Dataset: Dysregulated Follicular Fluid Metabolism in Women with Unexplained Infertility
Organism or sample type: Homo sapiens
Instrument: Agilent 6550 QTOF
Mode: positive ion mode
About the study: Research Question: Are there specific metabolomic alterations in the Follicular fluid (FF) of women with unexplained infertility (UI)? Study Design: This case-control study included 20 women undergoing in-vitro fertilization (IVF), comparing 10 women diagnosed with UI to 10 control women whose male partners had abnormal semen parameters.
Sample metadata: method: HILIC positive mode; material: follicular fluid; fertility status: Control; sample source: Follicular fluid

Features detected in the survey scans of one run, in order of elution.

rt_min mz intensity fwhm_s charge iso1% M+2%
17.54 463.1000 4.8e3 40 - - -
17.54 754.6853 4.0e3 20 - - -
17.54 799.6700 3.0e3 16 - - -
17.54 360.0943 2.8e3 32 - - -
17.54 141.1007 1.9e3 283 - - -
17.54 142.0952 1.6e3 32 - - -
17.60 806.7156 8.3e3 20 1 61 -
17.60 369.3476 7.2e3 30 1 30 -
17.60 877.7170 6.0e3 21 1 61 -
17.60 523.4667 4.3e3 21 - - -
17.60 832.7302 4.2e3 16 1 64 -
17.60 575.4976 4.0e3 20 - - -
17.60 549.4818 3.4e3 21 - - -
17.60 801.6813 3.1e3 43 - - -
17.60 844.7294 2.9e3 16 - - -
17.60 912.7885 2.9e3 16 - - -
17.60 919.7062 2.9e3 16 - - -
17.60 884.7530 2.7e3 16 - - -
17.60 433.0985 2.4e3 75 - - -
17.60 244.1097 2.2e3 141 - - -
17.60 600.5120 2.2e3 91 - - -
17.60 675.1703 2.0e3 27 - - -
17.60 393.1161 1.9e3 24 - - -
17.60 910.7802 1.7e3 20 - - -
17.68 905.7472 7.4e3 16 1 53 -
17.68 862.7770 7.4e3 20 1 57 -
17.68 577.5130 7.1e3 25 1 37 -
17.68 551.4979 5.5e3 25 1 39 -
17.68 603.5281 4.7e3 20 - - -
17.68 601.5136 4.6e3 20 - - -
17.68 853.7175 4.4e3 20 1 58 -
17.68 888.7927 4.1e3 16 - - -
17.68 860.7622 3.9e3 16 - - -
17.68 537.4835 3.9e3 20 - - -
17.68 827.7016 3.5e3 20 - - -
17.68 926.7998 3.2e3 20 - - -
17.68 243.1109 2.7e3 96 - - -
17.68 829.7147 2.6e3 22 1 71 -
17.68 914.8018 2.3e3 20 - - -
17.68 509.4986 1.7e3 92 - - -
17.74 838.7757 7.7e3 22 1 48 -
17.74 864.7916 6.5e3 22 1 56 -
17.74 855.7322 6.1e3 25 1 63 -
17.74 907.7631 5.9e3 25 1 50 -
17.74 890.8061 4.5e3 22 1 52 -
17.74 611.3588 3.7e3 98 - - -
17.74 229.0958 3.3e3 167 - - -
17.74 439.3765 2.0e3 141 - - -
17.74 110.0346 2.0e3 82 - - -
17.82 202.1048 2.9e3 250 - - -
17.82 892.8202 2.6e3 21 - - -
17.82 344.2178 2.3e3 55 - - -
17.82 579.5294 1.7e3 25 - - -
17.82 312.3594 1.5e3 78 - - -
17.82 634.4471 1.4e3 87 - - -
17.82 536.1595 1.3e3 78 - - -
17.87 339.3417 4.3e3 285 - - -
17.87 607.2588 3.5e3 45 - - -
17.87 283.0673 2.7e3 33 - - -
17.87 552.2862 2.3e3 17 - - -
17.87 283.1725 1.9e3 28 - - -
17.87 476.3024 1.6e3 218 - - -
17.87 590.4216 1.6e3 107 - - -
17.87 359.2276 1.5e3 34 - - -
17.96 261.0864 2.6e3 69 - - -
17.96 801.1386 2.3e3 95 - - -
17.96 178.0587 2.3e3 96 - - -
17.96 608.2649 2.2e3 60 - - -
17.96 411.1072 1.9e3 97 - - -
17.96 108.0433 1.8e3 107 - - -
17.96 408.3638 1.6e3 110 - - -
17.96 330.3330 1.5e3 79 - - -
18.02 200.0923 8.5e3 63 - - -
18.02 335.0978 3.0e3 244 - - -
18.02 544.4518 2.2e3 139 - - -
18.02 659.5070 1.7e3 82 - - -
18.02 130.0630 1.6e3 55 - - -
18.02 383.3138 1.4e3 96 - - -
18.02 138.1000 1.4e3 35 - - -
18.02 607.3851 1.4e3 70 - - -
18.09 251.1152 2.8e3 275 - - -
18.09 119.0145 2.0e3 88 - - -
18.09 488.3887 1.5e3 85 - - -
18.09 170.0933 1.5e3 117 - - -
18.09 557.4391 1.4e3 65 - - -
18.09 120.0609 1.3e3 25 - - -
18.15 530.3063 2.3e3 256 - - -
18.15 213.0944 1.7e3 107 - - -
18.15 227.1727 1.6e3 135 - - -
18.15 296.1305 1.4e3 25 - - -
18.24 133.0296 2.3e3 157 - - -
18.24 572.4789 2.0e3 78 - - -
18.24 260.2340 1.9e3 223 - - -
18.24 163.0411 1.5e3 63 - - -
18.24 214.2508 1.5e3 276 - - -
18.24 158.1516 1.5e3 102 - - -
18.24 380.3332 1.4e3 40 - - -
18.30 161.0433 2.2e3 107 - - -
18.30 272.1486 2.0e3 259 - - -
18.30 192.0746 1.6e3 145 - - -
18.30 324.1658 1.6e3 35 - - -
18.30 546.3966 1.6e3 256 - - -
18.30 327.1979 1.4e3 61 - - -
18.30 226.1090 1.4e3 43 - - -
18.30 150.0234 1.2e3 30 - - -
18.38 259.1100 1.6e3 108 - - -
18.38 227.1193 1.6e3 39 - - -
18.38 151.0928 1.6e3 128 - - -
18.38 230.1045 1.5e3 48 - - -
18.38 248.0692 1.4e3 40 - - -
18.38 513.4129 1.3e3 140 - - -
18.38 252.1194 1.3e3 52 - - -
18.38 478.2305 1.3e3 62 - - -
18.38 417.2112 1.2e3 62 - - -
18.43 276.1033 4.1e3 43 - - -
18.43 563.0445 1.9e3 254 - - -
18.43 152.0782 1.8e3 288 - - -
18.43 155.1159 1.4e3 57 - - -
18.43 337.2110 1.3e3 64 - - -
18.43 358.1451 1.2e3 43 - - -
18.43 601.4644 1.2e3 47 - - -
18.54 546.4820 1.8e3 130 - - -
18.54 258.2765 1.4e3 137 - - -
18.54 172.1504 1.3e3 98 - - -
18.54 380.2164 1.2e3 35 - - -
18.54 541.4454 1.0e3 27 - - -
18.60 426.2201 1.9e3 266 - - -
18.60 200.2350 1.6e3 187 - - -
18.60 377.3207 1.4e3 55 - - -
18.60 398.1982 1.3e3 106 - - -
18.60 612.3624 1.1e3 41 - - -
18.68 238.0622 1.6e3 231 - - -
18.68 760.5759 1.6e3 278 - - -
18.68 273.1620 1.4e3 120 - - -
18.68 216.1324 1.4e3 27 - - -
18.68 340.1897 1.3e3 230 - - -
18.68 465.2364 1.1e3 26 - - -
18.74 324.1585 1.9e3 157 - - -
18.74 311.1966 1.5e3 110 - - -
18.74 480.2445 1.5e3 162 - - -
18.74 270.1026 1.2e3 30 - - -
18.74 353.0583 1.1e3 42 - - -
18.82 800.6099 2.0e3 211 1 63 -
18.82 424.2249 1.5e3 209 - - -
18.82 780.5526 1.4e3 252 - - -
18.82 395.2282 1.4e3 82 - - -
18.82 273.0909 1.1e3 30 - - -
18.82 664.5206 1.0e3 54 - - -
18.88 309.1806 2.1e3 207 - - -
18.88 331.1270 1.8e3 221 - - -
18.88 112.1109 1.6e3 91 - - -
18.88 622.9999 1.4e3 195 - - -
18.88 367.1671 1.1e3 67 - - -
18.98 815.6294 1.8e3 197 1 71 -
18.98 310.1443 1.7e3 207 - - -
18.98 621.0026 1.6e3 197 - - -
18.98 482.2600 1.4e3 211 - - -
18.98 121.0356 1.3e3 143 - - -
18.98 280.1905 1.3e3 75 - - -
19.04 379.1984 1.4e3 73 - - -
19.04 139.0484 1.3e3 28 - - -
19.04 151.1263 1.2e3 75 - - -
19.04 244.2612 1.2e3 114 - - -
19.13 565.0423 1.6e3 231 - - -
19.13 608.5610 1.5e3 116 - - -
19.13 265.0491 1.2e3 36 - - -
19.18 253.0437 1.6e3 111 - - -
19.18 283.1722 1.4e3 52 - - -
19.18 414.3225 1.4e3 186 - - -
19.18 256.0984 1.2e3 48 - - -
19.28 171.1837 1.6e3 101 - - -
19.28 682.9554 1.1e3 47 - - -
19.34 528.8434 1.7e3 211 - - -
19.34 738.9165 1.5e3 173 - - -
19.34 305.2998 1.5e3 107 - - -
19.34 402.1626 1.3e3 54 - - -
19.34 796.8743 1.3e3 127 - - -
19.34 252.1196 1.3e3 48 - - -
19.44 757.6590 1.5e3 137 - - -
19.44 248.1673 1.3e3 51 - - -
19.44 176.0898 1.2e3 31 - - -
19.49 254.8208 2.1e3 225 - - -
19.49 678.9605 1.4e3 193 - - -
19.49 576.4079 1.3e3 178 - - -
19.59 408.9328 2.4e3 230 - - -
19.59 545.1674 1.9e3 203 - - -
19.59 184.1079 1.5e3 63 - - -
19.59 139.1222 1.4e3 25 - - -
19.59 215.1235 1.1e3 48 - - -
19.65 343.2924 1.9e3 228 - - -
19.65 400.3078 1.6e3 181 - - -
19.65 547.1643 1.5e3 185 - - -
19.65 196.8627 1.5e3 201 - - -
19.65 335.1828 1.5e3 118 - - -
19.65 281.1430 1.5e3 87 - - -
19.65 605.4175 1.4e3 134 - - -
19.65 385.1762 1.3e3 117 - - -
19.65 608.2657 1.1e3 29 - - -
19.76 526.8470 2.7e3 215 - - -
19.76 256.8182 2.6e3 213 - - -
